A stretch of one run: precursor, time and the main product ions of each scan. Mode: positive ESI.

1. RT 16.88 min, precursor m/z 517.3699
80.925 51
158.962 54
173.027 48
173.085 49
175.006 55
301.147 39
301.219 58
315.198 61
341.231 49
373.301 59
427.249 53
466.477 79
470.207 46
473.805 54
476.799 58
477.312 53
514.247 51
514.419 45
515.391 156
517.372 999

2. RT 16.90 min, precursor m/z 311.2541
82.100 98
107.965 81
155.180 74
161.110 90
181.154 81
214.849 100
216.064 75
221.149 68
240.145 84
291.159 79
309.133 77
309.203 999
309.290 65
309.321 65
311.258 534

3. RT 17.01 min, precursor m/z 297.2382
149.155 100
158.964 68
165.051 337
184.891 122
209.010 75
217.001 85
226.949 55
226.984 47
236.131 73
237.886 60
238.999 77
240.969 68
259.129 58
281.193 63
282.004 60
297.236 999

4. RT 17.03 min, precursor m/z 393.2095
120.135 53
146.101 70
156.017 93
163.147 68
176.105 78
177.158 58
185.002 53
245.142 71
267.168 56
293.155 53
306.241 56
311.702 61
323.166 65
327.236 55
330.238 55
333.272 55
341.218 61
349.172 73
369.207 75
373.799 61
378.307 68
390.309 53
393.207 999

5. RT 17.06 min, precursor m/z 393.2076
145.165 68
171.115 52
195.082 70
197.783 47
213.832 60
213.893 54
226.952 60
242.877 51
253.198 47
255.188 80
259.255 70
278.932 60
283.840 59
294.825 55
297.243 48
317.159 56
333.248 48
349.185 54
352.174 59
368.834 54
374.314 55
374.355 64
391.160 49
391.190 62
391.302 48
393.211 999

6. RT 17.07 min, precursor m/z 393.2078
135.118 37
149.025 36
158.967 46
173.113 42
180.983 42
184.884 49
187.134 47
195.096 50
207.160 52
221.836 45
247.192 40
270.095 41
276.190 56
277.080 43
278.972 37
297.239 88
316.298 36
329.243 47
334.186 41
336.691 49
340.297 43
345.132 39
347.194 40
359.265 52
374.304 39
387.731 36
391.262 38
393.211 999

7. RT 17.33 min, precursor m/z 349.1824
117.845 40
122.993 44
177.169 40
182.037 35
191.113 42
210.174 38
245.230 31
261.708 32
263.127 39
289.192 36
295.351 48
307.273 35
310.197 41
326.880 38
347.160 31
349.181 999

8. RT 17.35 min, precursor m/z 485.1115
173.078 27
173.115 21
199.193 21
273.253 30
283.279 24
285.818 24
289.131 25
312.120 22
324.014 22
330.021 30
337.135 22
347.030 23
348.946 28
357.357 25
390.474 29
401.269 23
413.315 24
421.071 26
442.275 43
458.945 22
460.315 22
464.429 23
466.167 24
470.702 22
482.310 24
482.792 28
483.304 26
485.110 999

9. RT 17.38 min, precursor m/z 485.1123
173.024 19
191.180 26
217.201 23
226.152 24
255.901 22
261.145 20
266.964 21
275.856 24
304.934 19
321.073 25
355.277 23
357.362 22
358.198 19
358.356 19
375.229 19
383.471 27
393.979 22
398.682 23
417.974 21
437.371 20
442.012 22
473.662 21
479.492 20
482.286 26
482.784 23
483.099 22
483.323 22
485.112 999

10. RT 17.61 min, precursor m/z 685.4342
83.946 96
217.098 84
263.250 81
265.174 103
265.963 99
274.175 94
301.226 77
313.162 109
346.963 75
367.325 84
429.271 77
431.261 101
483.357 84
599.454 88
617.028 75
619.472 86
641.460 88
657.080 75
669.484 101
682.270 109
682.625 86
683.419 90
685.435 999

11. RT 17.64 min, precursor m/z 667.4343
226.952 75
273.188 47
362.933 49
381.225 47
383.140 78
385.175 55
436.842 50
440.214 52
468.990 47
478.103 67
490.097 54
513.313 49
551.333 52
598.560 55
598.945 54
599.042 67
599.446 999
599.539 62
600.446 323
601.309 57
601.452 238
602.450 62
621.432 138
622.436 84
624.461 60
625.531 53
663.475 48
665.456 82

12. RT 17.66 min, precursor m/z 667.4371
184.900 53
217.010 54
274.176 61
326.151 60
349.233 53
403.182 50
403.234 53
437.395 59
439.198 64
480.779 54
495.287 50
496.287 98
532.230 51
552.353 69
598.573 79
599.365 58
599.449 999
600.449 435
601.468 142
621.429 130
621.477 56
622.431 74
647.353 56
664.336 50
664.454 122
664.510 54
665.463 144
665.568 63

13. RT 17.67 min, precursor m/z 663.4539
181.045 72
218.123 75
225.788 73
251.043 73
294.026 79
309.892 95
311.290 86
364.163 110
383.143 72
439.200 134
440.215 73
441.208 75
455.189 81
487.396 72
489.816 86
495.266 173
524.421 75
577.672 72
599.092 77
599.453 999
600.256 103
600.339 90
600.451 316
608.403 79
621.437 116
661.461 158
661.557 83
663.455 154

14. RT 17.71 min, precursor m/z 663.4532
172.132 80
203.036 69
254.872 66
311.287 64
383.146 70
387.306 62
407.701 81
429.068 62
437.383 59
439.205 64
448.347 59
451.348 61
456.862 70
495.264 208
496.255 76
585.131 66
587.416 64
598.840 70
599.444 999
599.581 91
600.447 134
607.397 86
618.213 75
621.431 211
622.443 98
630.282 80
633.374 61
663.450 220

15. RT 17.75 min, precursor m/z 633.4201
145.002 56
158.962 185
173.076 59
175.030 55
226.948 49
294.934 49
362.929 54
364.945 51
400.353 59
427.134 55
430.740 51
430.893 62
484.303 54
497.359 60
498.907 66
519.146 59
547.662 82
575.492 56
630.594 54
631.430 52
633.417 999

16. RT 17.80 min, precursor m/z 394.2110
167.034 212
175.080 227
266.811 212
277.177 242
283.756 202
299.274 232
310.874 247
329.910 212
336.325 202
340.319 187
347.197 177
353.164 202
355.371 197
356.339 212
361.369 187
365.166 232
388.955 217
392.286 242
394.212 999

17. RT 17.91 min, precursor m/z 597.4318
106.989 25
168.139 26
185.040 29
226.947 52
239.116 24
281.040 25
287.142 26
289.176 36
328.015 22
335.045 26
353.688 24
371.234 40
430.910 21
463.344 24
477.376 24
488.085 22
514.423 32
515.430 30
525.505 24
547.671 25
553.298 28
554.989 26
564.950 28
578.508 23
579.845 30
595.375 47
595.549 26
597.432 999

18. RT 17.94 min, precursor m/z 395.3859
95.083 49
97.100 56
121.098 50
125.094 84
135.113 52
138.029 52
158.965 58
165.164 60
181.157 61
183.058 52
228.201 54
233.225 60
237.227 67
244.778 53
260.303 49
275.283 65
294.910 57
297.307 60
313.148 60
325.313 66
329.237 58
331.335 50
335.299 74
354.147 57
356.263 52
377.370 52
393.208 999
395.388 191

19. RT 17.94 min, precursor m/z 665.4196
158.967 103
173.073 57
225.034 61
226.946 112
265.962 74
312.289 65
342.223 69
343.159 60
359.339 65
363.156 62
363.922 61
383.140 72
409.250 67
414.197 62
439.205 67
495.262 265
496.270 103
499.397 64
565.716 58
597.430 999
597.642 58
598.434 664
599.447 165
600.431 101
607.395 62
619.419 119
663.461 212
665.428 68

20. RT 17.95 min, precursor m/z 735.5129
236.144 89
238.944 107
311.203 81
343.978 69
356.917 67
394.713 69
435.158 70
435.382 80
452.322 90
456.348 89
474.376 101
475.386 87
477.387 105
477.454 119
498.366 72
505.048 87
557.279 69
573.592 76
592.463 81
593.306 83
597.428 999
598.443 282
599.435 164
656.549 70
686.727 72
691.565 74
731.743 70
735.518 486

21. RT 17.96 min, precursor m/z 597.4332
158.962 6
169.116 7
186.049 5
226.949 7
295.222 6
318.070 6
435.378 41
436.389 11
446.210 6
458.349 6
497.856 6
508.748 6
511.371 6
521.757 7
528.517 5
547.769 7
555.881 6
557.177 7
560.857 5
562.356 7
567.314 6
568.770 6
577.509 7
580.655 5
585.683 6
586.107 8
595.376 9
597.435 999

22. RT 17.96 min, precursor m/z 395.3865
93.077 50
94.910 54
109.104 66
111.085 57
125.094 55
173.081 45
177.169 60
210.995 45
257.990 45
269.016 52
270.252 54
283.290 50
295.228 58
311.285 45
315.301 52
321.316 46
322.241 62
322.963 55
330.243 45
349.393 60
353.314 62
357.151 54
359.368 62
360.362 45
377.375 83
393.211 999
393.307 49
395.385 51

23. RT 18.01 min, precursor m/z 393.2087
51.980 43
94.117 38
94.997 37
107.965 40
130.141 53
135.115 51
147.118 42
157.999 38
173.071 39
179.068 47
198.028 65
215.882 39
244.243 38
257.191 37
304.849 37
308.163 49
325.216 40
328.219 46
329.160 81
329.219 45
339.970 39
351.161 49
355.921 50
359.354 47
384.343 66
384.874 39
391.277 41
393.207 999

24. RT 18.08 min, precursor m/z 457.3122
143.105 74
161.021 78
189.987 92
191.064 69
238.873 87
254.092 90
255.155 74
285.152 81
299.194 69
308.090 110
318.904 78
333.240 85
362.974 88
371.260 76
371.725 72
373.238 72
373.719 81
376.189 72
383.217 81
385.214 112
401.384 74
414.266 70
430.116 103
447.897 106
453.377 81
455.316 391
455.375 78
457.312 999

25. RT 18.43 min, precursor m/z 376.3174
153.993 65
158.957 68
194.121 57
203.815 68
293.180 54
306.165 50
307.196 68
337.143 57
342.337 59
376.315 999

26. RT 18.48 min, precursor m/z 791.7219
108.981 61
118.993 57
173.079 52
197.990 48
217.110 65
226.953 93
265.966 52
295.968 53
298.019 53
318.106 67
330.181 47
335.257 47
349.196 47
361.320 47
380.328 56
384.949 52
401.948 48
413.222 49
455.323 160
456.311 115
502.798 54
511.894 60
639.779 49
657.188 47
660.391 47
683.129 48
771.663 52
791.718 999

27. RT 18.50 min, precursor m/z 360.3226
62.080 62
151.124 62
158.962 58
184.894 80
195.166 64
205.019 47
215.117 67
226.951 204
246.113 49
254.889 50
265.252 57
279.823 49
287.729 50
330.673 52
345.112 47
358.367 61
360.323 999

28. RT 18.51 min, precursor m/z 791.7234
91.034 73
136.854 86
158.972 102
173.081 84
189.135 83
217.107 78
226.954 143
230.800 89
248.046 67
252.878 70
345.186 67
360.325 73
362.928 68
381.299 89
402.666 68
408.924 67
420.893 76
436.821 68
438.408 67
451.392 67
455.314 203
456.312 132
498.327 70
530.247 86
613.479 71
727.679 71
749.662 70
791.722 999

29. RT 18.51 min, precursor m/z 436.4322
97.041 790
99.063 835
106.085 745
175.074 597
183.094 656
184.881 701
216.102 641
225.148 641
232.973 581
283.280 567
287.800 641
301.212 910
301.297 999
303.302 552
305.267 537
312.733 731
315.304 671
317.286 537
317.329 760
320.863 552
339.346 924
340.346 850
357.357 835
359.359 671
368.749 626
371.156 850
383.311 567
434.265 447

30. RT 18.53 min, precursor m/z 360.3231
119.152 30
156.112 34
156.988 29
158.960 29
169.176 47
226.951 125
244.141 33
264.006 32
306.977 39
334.274 32
350.152 28
351.185 31
358.036 28
358.379 34
360.323 999

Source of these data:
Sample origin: Peltigera hymenina (lichen)
Acquired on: maXis
Method: UHPLC C18, Maxis Q-TOF, positive ESI
Extract: 50:50 acetonitrile/water
Material: lichen surface scrape
Dataset: Peltigera sp Lichen Average Surface Scrape
